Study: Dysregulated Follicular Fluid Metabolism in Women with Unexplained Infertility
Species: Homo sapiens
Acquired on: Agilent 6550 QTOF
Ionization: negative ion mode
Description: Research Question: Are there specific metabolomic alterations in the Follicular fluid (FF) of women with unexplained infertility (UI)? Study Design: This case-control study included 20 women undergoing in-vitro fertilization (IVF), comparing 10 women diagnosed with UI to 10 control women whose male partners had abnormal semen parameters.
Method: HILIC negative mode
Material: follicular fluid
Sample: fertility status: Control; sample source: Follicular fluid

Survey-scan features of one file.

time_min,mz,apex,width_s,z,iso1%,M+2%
11.04,493.0630,6.4e2,26,-,-,-
11.04,518.5506,4.9e2,6,-,-,-
11.04,462.5762,4.2e2,13,-,-,-
11.04,643.1046,3.8e2,22,-,-,-
11.04,122.0224,3.7e2,21,-,-,-
11.04,437.5713,3.2e2,29,-,-,-
11.04,402.9928,2.7e2,20,-,-,-
11.05,170.0131,5.7e2,30,-,-,-
11.05,501.1648,3.8e2,19,-,-,-
11.05,421.1459,3.4e2,11,-,-,-
11.05,259.0149,3.4e2,14,-,-,-
11.07,254.0378,1.1e3,100,-,-,-
11.07,350.1153,6.7e2,68,-,-,-
11.07,458.0657,6.0e2,46,-,-,-
11.07,361.0886,6.0e2,61,-,-,-
11.07,408.0628,4.5e2,10,-,-,-
11.07,255.2268,4.4e2,45,-,-,-
11.07,755.1285,4.3e2,48,-,-,-
11.07,318.0864,4.3e2,13,-,-,-
11.07,312.9012,3.6e2,35,-,-,-
11.09,167.0161,1.0e3,48,-,-,-
11.09,444.0700,7.9e2,11,-,-,-
11.09,174.0544,6.8e2,39,-,-,-
11.09,401.0717,5.6e2,39,-,-,-
11.09,221.8967,5.6e2,188,-,-,-
11.09,217.0229,5.5e2,10,-,-,-
11.09,537.0243,5.4e2,63,-,-,-
11.09,255.0140,5.3e2,11,-,-,-
11.09,472.5617,4.1e2,49,-,-,-
11.09,367.0544,3.9e2,48,-,-,-
11.09,339.0243,3.1e2,10,-,-,-
11.10,253.8204,1.4e3,419,-,-,-
11.10,306.0545,7.9e2,42,-,-,-
11.10,218.0609,6.1e2,65,-,-,-
11.10,405.1715,5.3e2,24,-,-,-
11.10,265.0910,4.9e2,15,-,-,-
11.12,391.0893,1.2e3,146,-,-,-
11.12,172.9530,9.5e2,271,-,-,-
11.12,433.0564,5.9e2,60,-,-,-
11.12,309.0426,5.8e2,52,-,-,-
11.12,164.9200,4.9e2,22,-,-,-
11.12,634.1127,4.9e2,22,-,-,-
11.12,146.0407,4.1e2,11,-,-,-
11.12,364.0697,3.4e2,26,-,-,-
11.12,463.0790,3.2e2,8,-,-,-
11.18,176.9443,1.3e3,117,-,-,-
11.18,130.9616,5.7e2,94,-,-,-
11.18,256.0549,4.9e2,23,-,-,-
11.18,263.1021,4.3e2,24,-,-,-
11.18,601.2310,3.8e2,33,-,-,-
11.22,350.1104,5.3e2,17,-,-,-
11.22,129.0154,4.3e2,18,-,-,-
11.22,401.1229,4.3e2,56,-,-,-
11.22,449.0677,4.3e2,14,-,-,-
11.22,526.0595,4.1e2,12,-,-,-
11.22,545.2384,3.5e2,23,-,-,-
11.24,375.0920,6.7e2,29,-,-,-
11.24,250.0668,5.6e2,15,-,-,-
11.24,494.0486,4.9e2,13,-,-,-
11.24,664.0882,4.9e2,25,-,-,-
11.24,457.1806,4.1e2,67,-,-,-
11.24,421.0823,4.0e2,30,-,-,-
11.24,231.0801,3.6e2,12,-,-,-
11.24,126.0245,3.5e2,18,-,-,-
11.24,479.0629,3.3e2,29,-,-,-
11.24,314.0234,3.0e2,22,-,-,-
11.27,378.0819,6.2e2,74,-,-,-
11.27,332.0667,5.9e2,22,-,-,-
11.27,263.8830,5.2e2,111,-,-,-
11.27,341.1023,5.1e2,14,-,-,-
11.27,429.5715,4.2e2,24,-,-,-
11.27,278.0624,3.7e2,14,-,-,-
11.27,237.9097,2.6e2,23,-,-,-
11.29,251.0296,9.2e2,16,-,-,-
11.29,295.0249,4.9e2,30,-,-,-
11.29,188.0520,4.5e2,12,-,-,-
11.29,431.0757,3.4e2,13,-,-,-
11.31,361.0959,7.1e2,42,-,-,-
11.31,489.1542,6.3e2,10,-,-,-
11.31,493.0550,6.0e2,18,-,-,-
11.31,232.8475,5.4e2,36,-,-,-
11.31,165.0133,4.8e2,20,-,-,-
11.31,458.5588,3.4e2,15,-,-,-
11.37,419.1165,5.7e2,216,-,-,-
11.37,150.8850,5.1e2,58,-,-,-
11.37,449.0807,4.9e2,21,-,-,-
11.37,110.0223,3.8e2,13,-,-,-
11.37,400.9925,3.4e2,31,-,-,-
11.41,375.0858,5.7e2,15,-,-,-
11.41,254.0172,5.7e2,13,-,-,-
11.41,459.0700,4.8e2,17,-,-,-
11.41,306.0611,4.7e2,15,-,-,-
11.41,354.1412,4.6e2,12,-,-,-
11.42,436.5637,8.6e2,135,2,87,-
11.42,173.8373,7.7e2,45,-,-,-
11.42,494.5580,5.5e2,57,-,-,-
11.42,494.0558,5.0e2,23,-,-,-
11.42,275.1002,4.5e2,12,-,-,-
11.42,224.8336,3.7e2,41,-,-,-
11.42,211.9694,3.7e2,24,-,-,-
11.42,175.9509,3.2e2,7,-,-,-
11.42,818.1282,3.1e2,22,-,-,-
11.42,405.1666,2.9e2,14,-,-,-
11.44,212.9638,1.4e3,270,-,-,-
11.44,488.1547,4.2e2,14,-,-,-
11.44,404.1359,3.8e2,38,-,-,-
11.44,146.9576,3.2e2,11,-,-,-
11.46,273.0305,7.6e2,32,-,-,-
11.46,291.0321,5.0e2,15,-,-,-
11.46,126.0174,4.7e2,11,-,-,-
11.46,259.0178,4.7e2,29,-,-,-
11.46,444.0631,3.7e2,13,-,-,-
11.46,231.0186,3.6e2,15,-,-,-
11.46,324.0264,3.6e2,14,-,-,-
11.46,330.9933,3.5e2,20,-,-,-
11.46,474.0645,3.0e2,12,-,-,-
11.46,731.0188,2.7e2,18,-,-,-
11.47,222.8366,1.6e3,307,-,-,-
11.47,191.0141,6.7e2,37,-,-,-
11.47,220.0598,6.6e2,96,-,-,-
11.47,414.1037,5.9e2,30,-,-,-
11.47,332.9084,5.0e2,139,-,-,-
11.47,471.0653,4.9e2,14,-,-,-
11.47,255.0121,4.7e2,47,-,-,-
11.47,129.0340,4.4e2,30,-,-,-
11.49,156.9383,1.3e3,254,-,-,-
11.49,357.0819,9.5e2,13,-,-,-
11.49,510.0531,7.4e2,66,-,-,-
11.49,361.0919,7.4e2,96,-,-,-
11.49,179.8361,5.8e2,140,-,-,-
11.49,190.9926,5.2e2,10,-,-,-
11.49,204.0823,5.1e2,15,-,-,-
11.49,493.0623,4.5e2,11,-,-,-
11.49,518.5579,3.8e2,39,-,-,-
11.49,335.1223,3.8e2,20,-,-,-
11.49,591.0582,3.0e2,11,-,-,-
11.49,532.1937,2.9e2,11,-,-,-
11.56,319.0823,8.5e2,42,-,-,-
11.56,423.0762,7.2e2,14,-,-,-
11.56,144.8651,7.1e2,213,-,-,-
11.56,260.9123,3.7e2,22,-,-,-
11.56,177.8357,3.7e2,19,-,-,-
11.59,423.0806,9.8e2,146,-,-,-
11.59,151.0222,5.8e2,20,-,-,-
11.59,258.0573,5.4e2,20,-,-,-
11.59,245.0907,5.3e2,85,-,-,-
11.59,150.8849,5.1e2,67,-,-,-
11.59,485.1718,4.2e2,33,-,-,-
11.59,367.1100,3.4e2,15,-,-,-
11.59,209.0263,3.1e2,15,-,-,-
11.61,177.9043,6.9e2,25,-,-,-
11.61,437.0609,5.8e2,13,-,-,-
11.61,309.0381,5.6e2,12,-,-,-
11.61,458.0640,5.2e2,24,-,-,-
11.61,488.1580,4.8e2,35,-,-,-
11.61,318.0873,4.0e2,20,-,-,-
11.61,616.2775,3.3e2,21,-,-,-
11.61,318.0521,3.0e2,12,-,-,-
11.62,156.8621,5.4e2,35,-,-,-
11.62,414.1406,5.1e2,13,-,-,-
11.62,507.5531,4.9e2,5,-,-,-
11.62,212.9224,4.4e2,23,-,-,-
11.62,334.1362,4.0e2,23,-,-,-
11.62,339.1152,3.6e2,14,-,-,-
11.62,463.0693,3.4e2,11,-,-,-
11.62,651.0698,3.3e2,14,-,-,-
11.62,292.0947,3.0e2,16,-,-,-
11.62,422.0959,2.7e2,10,-,-,-
11.64,362.1301,9.1e2,65,1,37,-
11.64,201.8287,8.6e2,510,-,-,-
11.64,132.9933,7.9e2,86,-,-,-
11.64,138.0159,5.4e2,94,-,-,-
11.64,501.1700,3.9e2,22,-,-,-
11.64,329.0070,3.5e2,13,-,-,-
11.64,170.8285,3.4e2,4,-,-,-
11.64,271.0420,3.3e2,19,-,-,-
11.64,211.0591,3.0e2,13,-,-,-
11.64,137.8868,2.5e2,13,-,-,-
11.66,573.2561,7.2e2,102,-,-,-
11.66,256.0854,5.2e2,10,-,-,-
11.66,634.1142,3.9e2,22,-,-,-
11.66,504.2001,3.4e2,16,-,-,-
11.66,386.0641,3.2e2,19,-,-,-
11.66,493.5591,2.7e2,18,-,-,-
11.67,333.0996,6.3e2,45,-,-,-
11.67,231.0228,5.1e2,9,-,-,-
11.67,432.1307,4.2e2,18,-,-,-
11.67,405.0995,4.2e2,22,-,-,-
11.67,255.2264,4.1e2,27,-,-,-
11.69,232.0590,9.0e2,114,-,-,-
11.69,164.9225,7.8e2,96,-,-,-
11.69,250.0684,6.4e2,59,-,-,-
11.69,257.9182,6.3e2,114,-,-,-
11.69,431.1153,5.2e2,26,-,-,-
11.69,501.0617,4.3e2,12,-,-,-
11.69,726.0864,4.0e2,9,-,-,-
11.69,238.9074,3.9e2,29,-,-,-
11.69,129.0179,3.6e2,13,-,-,-
11.69,457.0645,3.4e2,11,-,-,-
11.69,843.1262,3.0e2,8,-,-,-
